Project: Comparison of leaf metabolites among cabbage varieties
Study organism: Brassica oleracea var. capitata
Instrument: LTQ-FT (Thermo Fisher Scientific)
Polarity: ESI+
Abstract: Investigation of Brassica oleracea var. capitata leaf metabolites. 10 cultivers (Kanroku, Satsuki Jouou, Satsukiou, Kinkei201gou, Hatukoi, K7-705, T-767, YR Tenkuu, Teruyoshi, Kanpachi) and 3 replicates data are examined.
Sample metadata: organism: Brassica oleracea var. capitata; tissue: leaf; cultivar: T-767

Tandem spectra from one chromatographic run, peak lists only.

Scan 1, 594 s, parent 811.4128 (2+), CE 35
1222.610,0.07;1221.553,0.08;1165.558,0.18;1164.560,0.17;1066.483,0.05;1065.509,0.08;801.706,0.06;793.464,0.12;788.326,0.26;737.020,1.00;736.323,0.50;728.142,0.10;723.552,0.05;722.676,0.16;680.971,0.15;680.157,0.62;666.628,0.11;665.806,0.06

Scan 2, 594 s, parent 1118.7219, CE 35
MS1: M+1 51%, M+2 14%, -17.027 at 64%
665.987,0.23;665.239,1.00

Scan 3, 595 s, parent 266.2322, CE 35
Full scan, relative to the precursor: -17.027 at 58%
251.042,0.29;249.166,0.84;248.019,0.21;239.011,0.08;237.895,1.00;225.162,0.15;222.937,0.08;222.027,0.04;220.019,0.03;216.179,0.06;210.219,0.05;203.144,0.04;202.072,0.66;191.999,0.05;175.164,0.07;174.073,0.05;166.087,0.08;138.070,0.07

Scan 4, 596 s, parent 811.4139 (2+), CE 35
1222.620,0.05;1221.660,0.06;1165.577,0.12;1164.538,0.18;1066.467,0.06;1065.488,0.05;801.874,0.06;794.094,0.06;793.180,0.05;788.597,0.14;787.976,0.08;737.406,0.18;736.649,1.00;728.075,0.06;722.665,0.11;680.517,0.34;679.794,0.23;666.049,0.14

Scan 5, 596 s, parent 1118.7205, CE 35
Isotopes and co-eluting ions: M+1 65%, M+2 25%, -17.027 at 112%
874.367,1.00;667.153,0.31

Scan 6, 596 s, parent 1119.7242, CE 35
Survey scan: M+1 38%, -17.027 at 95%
1089.964,0.83;877.751,1.00

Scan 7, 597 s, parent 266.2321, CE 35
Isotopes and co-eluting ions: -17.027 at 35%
251.029,0.14;250.016,0.05;249.276,0.35;248.052,0.21;237.937,1.00;224.954,0.13;222.226,0.03;221.061,0.07;220.052,0.04;203.136,0.04;202.168,0.64;195.219,0.04;192.926,0.05;192.091,0.06;174.009,0.08;167.983,0.04;167.008,0.05;166.091,0.08

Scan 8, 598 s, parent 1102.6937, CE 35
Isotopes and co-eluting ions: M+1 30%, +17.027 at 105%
1084.648,0.29;1083.607,0.20;1044.453,0.21;1043.411,0.10;989.452,0.05;988.397,0.06;971.439,0.05;892.387,0.11;746.249,0.05;666.250,0.66;665.225,1.00;648.288,0.19;647.288,0.33;608.244,0.05;607.293,0.09;486.293,0.19;485.351,0.23;339.233,0.07

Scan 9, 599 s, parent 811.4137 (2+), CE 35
1222.477,0.06;1166.473,0.04;1165.514,0.16;1164.576,0.08;1066.532,0.06;1065.539,0.03;802.012,0.04;794.072,0.07;793.277,0.05;788.907,0.08;788.221,0.17;737.551,0.26;736.763,1.00;723.462,0.04;722.830,0.12;681.005,0.12;680.166,0.46;666.520,0.11

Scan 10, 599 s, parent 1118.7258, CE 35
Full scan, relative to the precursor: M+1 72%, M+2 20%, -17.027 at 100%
864.836,1.00;619.436,0.90;507.401,0.33

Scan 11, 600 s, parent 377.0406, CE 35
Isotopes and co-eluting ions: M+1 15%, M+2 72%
308.958,1.00;308.029,0.45

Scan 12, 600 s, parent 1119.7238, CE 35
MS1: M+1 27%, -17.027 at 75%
1022.703,1.00;730.176,0.22

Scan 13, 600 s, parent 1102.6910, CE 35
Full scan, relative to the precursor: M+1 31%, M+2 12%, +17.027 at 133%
1084.642,0.47;1083.817,0.13;1044.222,0.23;989.393,0.06;892.430,0.10;666.337,0.96;665.236,1.00;648.309,0.31;647.351,0.30;638.413,0.06;633.394,0.06;608.396,0.07;607.321,0.08;504.374,0.08;487.294,0.09;486.252,0.23;485.211,0.23;339.145,0.07

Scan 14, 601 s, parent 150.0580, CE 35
133.043,1.00;104.058,0.32

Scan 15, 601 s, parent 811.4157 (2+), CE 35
1222.582,0.04;1221.628,0.04;1166.530,0.04;1165.582,0.10;1164.515,0.14;1066.510,0.04;1065.471,0.05;793.582,0.08;788.996,0.04;788.093,0.18;737.527,0.13;736.615,1.00;727.774,0.05;722.987,0.08;722.338,0.05;680.451,0.27;679.823,0.26;666.113,0.13

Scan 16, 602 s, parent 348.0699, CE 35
201.047,0.02;136.092,1.00

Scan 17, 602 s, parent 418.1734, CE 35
399.990,0.03;150.128,1.00;133.166,0.16

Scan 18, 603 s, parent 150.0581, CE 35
133.088,1.00;104.116,0.33

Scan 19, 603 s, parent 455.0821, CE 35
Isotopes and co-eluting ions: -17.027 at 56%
437.710,1.00;436.666,0.12;426.834,0.05;419.032,0.04;414.359,0.05;372.078,0.06;363.254,0.05;336.992,0.05;333.951,0.82;333.300,0.04;325.861,0.05;315.858,0.04;281.700,0.04;275.789,0.04;253.222,0.06;245.293,0.18;229.197,0.04;177.158,0.04

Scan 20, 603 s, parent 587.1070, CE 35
569.264,0.52;541.016,0.80;499.192,0.10;399.863,0.15;395.046,0.26;377.467,0.45;358.074,1.00;345.307,0.49;330.098,0.38;318.172,0.17

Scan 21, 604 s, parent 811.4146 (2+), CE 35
1222.614,0.04;1221.508,0.07;1166.540,0.04;1165.594,0.11;1164.563,0.16;1066.461,0.05;1065.516,0.07;801.715,0.05;793.643,0.05;788.982,0.04;788.056,0.16;737.465,0.18;736.630,1.00;727.749,0.04;722.614,0.12;680.898,0.07;680.112,0.51;666.137,0.15

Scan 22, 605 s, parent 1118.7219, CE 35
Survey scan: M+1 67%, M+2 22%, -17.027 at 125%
779.282,1.00

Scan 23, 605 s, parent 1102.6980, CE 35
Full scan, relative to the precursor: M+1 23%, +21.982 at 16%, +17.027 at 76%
1084.590,0.35;1083.710,0.17;1044.484,0.24;1043.335,0.09;971.471,0.09;893.430,0.07;892.505,0.09;891.610,0.08;666.381,0.69;665.273,1.00;648.366,0.25;647.267,0.26;608.350,0.06;607.316,0.10;504.196,0.08;486.213,0.21;485.258,0.29;339.091,0.08

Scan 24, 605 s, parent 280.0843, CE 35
265.103,0.15;263.246,0.22;261.988,0.21;248.914,0.20;244.108,0.55;239.175,0.06;238.059,0.07;234.994,0.06;233.964,0.09;221.935,0.06;221.143,0.06;206.232,0.12;202.007,0.11;193.145,0.07;165.154,0.33;149.078,0.07;148.166,0.05;118.124,1.00

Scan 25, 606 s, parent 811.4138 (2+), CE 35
1222.565,0.05;1221.518,0.05;1165.556,0.10;1164.502,0.15;1066.477,0.05;1065.502,0.06;994.476,0.05;801.770,0.06;793.708,0.09;789.081,0.04;788.143,0.20;737.437,0.15;736.633,1.00;722.643,0.11;680.484,0.30;679.848,0.22;666.555,0.07;665.939,0.06

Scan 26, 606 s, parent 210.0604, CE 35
192.925,1.00;175.063,0.06

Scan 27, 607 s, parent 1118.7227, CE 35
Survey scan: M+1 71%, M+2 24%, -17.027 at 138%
1101.872,0.41;906.332,0.45;888.109,1.00;682.228,0.59

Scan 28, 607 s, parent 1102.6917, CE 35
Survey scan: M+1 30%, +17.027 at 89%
1084.602,0.40;1083.826,0.20;1044.497,0.23;1043.786,0.10;989.382,0.08;971.263,0.08;893.346,0.10;892.400,0.08;666.295,1.00;665.236,0.98;648.324,0.36;647.268,0.34;608.419,0.09;607.465,0.14;504.275,0.07;486.217,0.22;485.305,0.26;339.255,0.07

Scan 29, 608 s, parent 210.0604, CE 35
192.934,1.00;175.021,0.06

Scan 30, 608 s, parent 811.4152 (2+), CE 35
1222.600,0.05;1221.502,0.06;1165.571,0.11;1164.563,0.15;1066.500,0.04;1065.448,0.07;801.784,0.05;794.104,0.05;793.227,0.06;788.997,0.05;788.108,0.18;737.542,0.15;736.624,1.00;727.608,0.05;722.617,0.13;681.027,0.07;680.079,0.42;666.147,0.12

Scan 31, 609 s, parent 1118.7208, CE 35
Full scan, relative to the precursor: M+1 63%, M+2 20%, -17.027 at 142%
640.386,1.00

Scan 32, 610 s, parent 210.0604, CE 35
192.934,1.00;174.948,0.06

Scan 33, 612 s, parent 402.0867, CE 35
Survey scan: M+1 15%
387.072,0.07;385.981,0.24;383.778,0.12;353.852,0.05;312.706,0.45;210.182,0.22;202.164,0.29;195.013,1.00;190.237,0.30;165.114,0.16;146.914,0.07

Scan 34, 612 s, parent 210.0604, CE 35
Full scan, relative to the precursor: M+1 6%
192.902,1.00;175.050,0.06

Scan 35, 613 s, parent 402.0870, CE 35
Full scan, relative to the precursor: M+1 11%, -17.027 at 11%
386.953,1.00;385.993,0.24;385.328,0.24;384.274,0.67;383.469,0.89;363.773,0.63;357.888,0.73;343.221,0.23;330.320,0.61;313.802,0.26;311.671,0.29;269.208,0.18;248.930,0.37;240.232,0.52;219.915,0.15;217.196,0.13

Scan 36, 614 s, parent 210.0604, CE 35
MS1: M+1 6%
192.941,1.00;175.030,0.06

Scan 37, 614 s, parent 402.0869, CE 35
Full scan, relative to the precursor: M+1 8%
386.193,0.24;383.853,0.12;357.885,0.61;355.989,0.18;347.165,0.12;330.141,0.12;311.908,1.00;296.218,0.26;285.822,0.67

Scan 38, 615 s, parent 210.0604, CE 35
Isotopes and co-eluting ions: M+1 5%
192.953,1.00;175.088,0.06

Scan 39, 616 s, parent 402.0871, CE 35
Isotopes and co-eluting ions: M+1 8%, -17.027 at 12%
393.160,0.66;387.302,0.17;385.061,0.27;383.868,0.77;371.337,0.47;360.401,0.80;357.873,0.17;356.366,0.34;326.026,0.28;311.990,0.11;304.169,0.48;295.954,0.24;289.196,0.27;288.161,0.15;241.867,0.53;209.962,0.19;202.140,1.00;189.102,0.35

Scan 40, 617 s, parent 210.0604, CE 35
192.904,1.00;174.922,0.06

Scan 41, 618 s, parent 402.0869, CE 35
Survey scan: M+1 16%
385.893,0.09;384.066,1.00;356.208,0.10;355.230,0.80;343.257,0.11;286.072,0.14;231.036,0.08;201.864,0.05

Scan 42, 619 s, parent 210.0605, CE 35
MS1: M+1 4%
192.966,1.00;175.145,0.06

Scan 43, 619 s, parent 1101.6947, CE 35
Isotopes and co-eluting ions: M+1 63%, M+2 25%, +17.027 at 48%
1083.565,0.30;1043.423,0.22;988.258,0.03;970.386,0.06;892.432,0.05;891.435,0.08;745.472,0.03;665.212,1.00;647.281,0.28;632.363,0.03;607.299,0.09;536.274,0.03;514.217,0.03;504.248,0.04;486.182,0.08;485.281,0.15;391.306,0.03;339.280,0.04

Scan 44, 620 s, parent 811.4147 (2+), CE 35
1222.582,0.08;1221.594,0.08;1166.595,0.05;1165.598,0.15;1164.639,0.19;1066.495,0.07;1065.514,0.09;801.815,0.09;794.074,0.08;788.985,0.07;788.132,0.30;737.047,1.00;736.384,0.63;727.892,0.09;722.669,0.16;680.997,0.16;680.100,0.68;666.158,0.17

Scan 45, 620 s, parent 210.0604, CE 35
192.925,1.00;175.133,0.06

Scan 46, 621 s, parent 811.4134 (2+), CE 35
1222.574,0.06;1221.575,0.06;1166.629,0.05;1165.504,0.15;1164.492,0.13;1066.502,0.05;793.888,0.07;793.180,0.05;789.102,0.06;788.215,0.12;737.473,0.27;736.676,1.00;728.609,0.04;722.705,0.13;681.039,0.14;680.190,0.46;666.658,0.10;665.807,0.07

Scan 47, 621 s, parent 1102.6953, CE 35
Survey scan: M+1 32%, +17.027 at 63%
1084.568,0.34;1083.563,0.15;1044.469,0.17;1043.460,0.07;971.535,0.05;893.346,0.07;892.363,0.13;891.405,0.09;666.275,0.70;665.236,1.00;648.385,0.23;647.242,0.25;608.254,0.06;607.296,0.08;504.364,0.06;486.300,0.16;485.289,0.26;339.090,0.06

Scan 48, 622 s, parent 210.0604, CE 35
193.031,1.00;175.044,0.06

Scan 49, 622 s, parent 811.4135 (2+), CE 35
1222.544,0.07;1221.618,0.07;1166.525,0.05;1165.534,0.14;1164.498,0.15;1066.525,0.07;1065.450,0.05;793.967,0.09;793.057,0.05;789.024,0.07;788.243,0.17;737.461,0.28;736.690,1.00;722.746,0.15;680.551,0.32;679.912,0.29;666.953,0.04;666.025,0.12

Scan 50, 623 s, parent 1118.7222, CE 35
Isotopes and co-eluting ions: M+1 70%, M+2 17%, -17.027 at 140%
1100.488,1.00;795.035,0.18

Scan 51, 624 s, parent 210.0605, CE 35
192.944,1.00;175.017,0.06

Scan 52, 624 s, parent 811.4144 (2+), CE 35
1222.619,0.08;1166.744,0.05;1165.533,0.19;1164.655,0.11;1066.500,0.11;1065.488,0.06;995.620,0.05;793.607,0.12;788.572,0.19;737.528,0.30;736.775,1.00;727.997,0.07;723.492,0.05;722.818,0.14;680.983,0.16;680.224,0.45;666.960,0.05;666.242,0.12

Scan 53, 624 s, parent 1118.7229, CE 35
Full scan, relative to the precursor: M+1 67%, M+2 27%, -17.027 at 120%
1087.221,0.24;682.466,1.00

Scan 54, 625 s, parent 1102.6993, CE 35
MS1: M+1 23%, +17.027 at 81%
1084.611,0.44;1083.552,0.12;1044.526,0.26;1043.522,0.14;892.341,0.15;875.351,0.06;834.561,0.07;666.346,1.00;665.231,0.99;648.371,0.28;647.268,0.29;608.322,0.08;607.315,0.12;504.356,0.06;487.300,0.09;486.237,0.18;485.339,0.26;339.181,0.07

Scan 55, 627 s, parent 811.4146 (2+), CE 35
1222.604,0.08;1221.541,0.07;1165.578,0.14;1164.538,0.19;1066.577,0.07;1065.501,0.10;994.459,0.05;802.021,0.08;793.272,0.11;788.979,0.05;788.239,0.22;737.046,1.00;736.320,0.61;727.831,0.06;722.637,0.17;681.023,0.10;680.130,0.73;666.074,0.15

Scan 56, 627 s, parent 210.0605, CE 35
192.932,1.00;175.042,0.06

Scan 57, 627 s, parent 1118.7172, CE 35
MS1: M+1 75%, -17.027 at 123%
1091.770,1.00;667.513,0.26;375.146,0.53

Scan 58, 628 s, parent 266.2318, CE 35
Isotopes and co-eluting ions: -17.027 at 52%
251.034,0.25;250.272,0.05;249.150,0.30;248.070,0.11;239.161,0.05;237.980,1.00;236.218,0.04;224.960,0.09;222.104,0.07;214.092,0.03;203.166,0.05;202.092,0.66;194.126,0.03;192.122,0.05;178.131,0.04;174.095,0.06;167.118,0.07;166.125,0.03

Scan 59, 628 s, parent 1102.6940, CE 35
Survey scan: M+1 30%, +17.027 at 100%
1084.623,0.48;1083.605,0.11;1044.459,0.28;1043.473,0.10;989.363,0.10;893.355,0.07;892.415,0.14;666.325,0.95;665.283,1.00;648.290,0.34;647.255,0.28;608.274,0.08;607.269,0.13;598.482,0.06;504.022,0.08;486.247,0.25;485.220,0.25;339.105,0.07

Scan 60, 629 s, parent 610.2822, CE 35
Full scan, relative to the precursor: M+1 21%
592.372,0.03;591.353,0.02;578.282,0.11;577.290,0.24;449.238,0.23;448.241,1.00;437.303,0.03;436.203,0.13;434.165,0.03;398.272,0.26;397.267,0.91;369.134,0.02;368.189,0.11;366.239,0.06;365.251,0.11;236.205,0.08;195.122,0.15;174.136,0.03
